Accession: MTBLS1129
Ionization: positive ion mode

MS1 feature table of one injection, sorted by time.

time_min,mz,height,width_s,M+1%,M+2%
8.14,713.499,8.2e3,15,39,-
8.14,656.460,8.2e3,4,40,29
8.14,327.225,7.9e3,5,26,-
8.14,236.073,7.4e3,4,-,-
8.14,765.517,5.7e3,4,-,-
8.14,525.331,5.7e3,3,33,-
8.14,670.421,5.5e3,12,29,-
8.14,790.562,5.4e3,5,-,-
8.14,882.492,5.2e3,31,-,-
8.14,542.487,5.1e3,4,31,-
8.14,557.221,4.3e3,8,-,-
8.14,551.349,4.3e3,3,-,-
8.14,874.550,4.2e3,5,-,-
8.15,664.464,4.0e4,22,34,-
8.15,783.074,3.9e4,3,8,-
8.15,405.261,3.9e4,65,-,-
8.15,666.481,2.8e4,4,34,25
8.15,625.392,2.8e4,12,40,11
8.15,876.569,2.7e4,5,39,24
8.15,742.549,2.5e4,4,47,-
8.15,848.539,2.4e4,6,32,-
8.15,740.550,2.3e4,4,-,-
8.15,380.209,2.3e4,5,24,39
8.15,741.537,2.3e4,4,-,-
8.15,792.585,1.5e4,4,-,-
8.15,739.521,1.5e4,3,-,-
8.15,793.548,1.3e4,5,-,-
8.15,854.563,1.3e4,4,34,-
8.15,721.476,1.2e4,4,-,-
8.15,783.217,1.2e4,3,-,-
8.15,301.075,1.1e4,12,22,-
8.15,749.514,1.1e4,3,-,-
8.15,700.495,1.0e4,3,-,-
8.15,722.495,7.8e3,4,-,-
8.15,818.600,6.9e3,4,23,-
8.15,724.029,6.8e3,2,-,-
8.15,856.575,6.3e3,4,-,-
8.15,378.209,6.3e3,5,-,-
8.15,577.519,6.0e3,27,43,-
8.15,283.265,5.8e3,2,-,-
